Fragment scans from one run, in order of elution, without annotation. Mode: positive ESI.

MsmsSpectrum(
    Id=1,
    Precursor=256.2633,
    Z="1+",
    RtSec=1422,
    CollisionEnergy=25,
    data=[(75.0392,7),(102.0915,7),(232.7459,7),(232.9294,8),(250.9403,8),(256.2630,100)]
)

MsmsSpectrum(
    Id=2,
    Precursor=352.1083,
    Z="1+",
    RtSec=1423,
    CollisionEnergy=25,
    data=[(88.3582,5),(97.4841,10),(102.1283,100),(134.6863,5)]
)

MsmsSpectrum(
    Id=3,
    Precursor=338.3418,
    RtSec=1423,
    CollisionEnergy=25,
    data=[(81.0706,13),(83.0861,15),(85.1020,8),(88.1127,100),(95.0862,13),(97.1019,17),(100.0764,9),(111.1173,9),(114.0916,8),(121.1015,14),(135.1172,16),(149.1331,8),(169.0721,7),(303.3052,13),(321.3162,9),(338.3411,51)]
)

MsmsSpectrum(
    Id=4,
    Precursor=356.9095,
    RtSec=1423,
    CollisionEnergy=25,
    data=[(79.4320,44),(97.4810,96),(101.4201,51),(102.5352,44),(107.3531,46),(220.9350,100),(235.3039,56),(289.1105,45),(313.9810,51)]
)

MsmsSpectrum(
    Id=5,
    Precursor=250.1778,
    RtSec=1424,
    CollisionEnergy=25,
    data=[(241.9890,10),(250.1789,100)]
)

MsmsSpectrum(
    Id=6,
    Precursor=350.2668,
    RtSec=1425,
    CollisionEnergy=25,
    data=[(90.9772,53),(159.0954,43),(253.1970,50),(304.2606,83),(350.2660,100)]
)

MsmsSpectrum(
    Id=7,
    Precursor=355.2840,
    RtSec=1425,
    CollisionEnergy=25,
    data=[(95.0856,24),(108.0295,23),(286.0663,24),(293.0921,26),(307.0676,25),(355.2822,100)]
)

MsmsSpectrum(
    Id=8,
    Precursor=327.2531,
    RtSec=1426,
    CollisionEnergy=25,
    data=[(81.0705,64),(83.0864,42),(89.0604,38),(95.0862,47),(97.1014,35),(127.1118,46),(143.9632,33),(196.1280,33),(327.2521,100)]
)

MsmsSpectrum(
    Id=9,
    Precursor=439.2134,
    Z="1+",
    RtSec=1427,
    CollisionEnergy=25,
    data=[(81.1219,8),(85.9425,6),(88.1129,48),(91.7402,7),(97.4794,9),(97.4853,8),(102.1283,100),(114.8132,7),(132.4597,7),(212.6364,7)]
)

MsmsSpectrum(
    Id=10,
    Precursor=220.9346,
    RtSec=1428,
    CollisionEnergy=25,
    data=[(78.0985,8),(84.1149,7),(90.9773,100),(187.1031,8)]
)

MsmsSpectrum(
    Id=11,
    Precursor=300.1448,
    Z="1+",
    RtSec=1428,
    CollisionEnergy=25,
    data=[(85.3890,5),(97.4829,19),(98.6937,5),(121.3368,5),(128.9457,5),(160.2143,6),(171.2761,5),(171.8374,5),(187.5036,5),(300.1447,100)]
)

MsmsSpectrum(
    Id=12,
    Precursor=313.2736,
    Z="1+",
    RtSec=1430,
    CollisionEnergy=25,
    data=[(81.0706,60),(90.9777,48),(186.9126,64),(228.2328,49),(244.8699,47),(290.7617,54),(313.2716,100)]
)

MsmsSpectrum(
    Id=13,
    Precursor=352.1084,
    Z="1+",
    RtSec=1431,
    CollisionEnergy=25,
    data=[(102.1283,100),(129.0071,4),(175.0141,3),(266.8388,3)]
)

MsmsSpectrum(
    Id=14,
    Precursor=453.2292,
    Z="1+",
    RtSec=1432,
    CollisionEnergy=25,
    data=[(76.2732,2),(97.4778,2),(97.4838,5),(102.1283,100),(275.6034,2),(316.8698,5)]
)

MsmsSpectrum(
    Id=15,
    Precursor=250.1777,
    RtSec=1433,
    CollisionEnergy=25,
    data=[(75.9049,8),(162.8767,6),(164.9306,9),(241.9853,8),(250.1780,100)]
)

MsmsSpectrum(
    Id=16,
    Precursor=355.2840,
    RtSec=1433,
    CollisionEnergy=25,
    data=[(95.0862,47),(138.0701,39),(144.0886,42),(148.8481,32),(236.8161,32),(355.2814,100)]
)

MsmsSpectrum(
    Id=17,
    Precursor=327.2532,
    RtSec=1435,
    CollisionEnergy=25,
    data=[(89.0603,79),(104.0797,37),(109.1018,49),(127.1120,65),(133.0866,52),(327.2525,100)]
)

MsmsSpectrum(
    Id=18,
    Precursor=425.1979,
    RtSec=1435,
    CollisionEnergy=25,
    data=[(82.8985,33),(88.1128,99),(90.9776,55),(102.1279,37),(196.9625,37),(213.0445,34),(220.9348,100)]
)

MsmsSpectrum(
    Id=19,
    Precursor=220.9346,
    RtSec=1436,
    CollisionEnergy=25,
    data=[(90.9773,100),(111.0802,6)]
)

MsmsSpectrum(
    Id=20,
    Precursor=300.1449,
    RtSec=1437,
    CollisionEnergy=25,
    data=[(95.8842,6),(105.1216,6),(223.9712,6),(300.1444,100)]
)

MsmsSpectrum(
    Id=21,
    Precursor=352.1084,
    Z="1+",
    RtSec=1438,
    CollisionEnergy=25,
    data=[(90.9765,3),(102.1283,100),(221.9205,3),(349.7215,3)]
)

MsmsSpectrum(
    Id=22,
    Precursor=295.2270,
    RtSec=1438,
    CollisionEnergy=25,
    data=[(131.0711,20),(163.9540,24),(164.9204,49),(168.9098,24),(247.8690,21),(266.8929,100),(277.2163,49),(295.2264,53)]
)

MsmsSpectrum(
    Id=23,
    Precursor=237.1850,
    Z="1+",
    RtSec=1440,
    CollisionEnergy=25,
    data=[(93.0703,53),(121.0279,56),(135.1170,78),(163.1500,54),(180.1123,47),(211.2655,46),(237.1840,100)]
)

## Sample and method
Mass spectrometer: Thermo Q Exactive Orbitrap
This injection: run type: pooled QC; method: positive ion mode; chromatography: Reversed phase; ACQUITY UPLC CSH C18 (150 x 2.1mm,1.7um); material: Renal cancer cells (RCC4); sample source: Renal cancer cells (RCC4) Factor Value[Ion
Data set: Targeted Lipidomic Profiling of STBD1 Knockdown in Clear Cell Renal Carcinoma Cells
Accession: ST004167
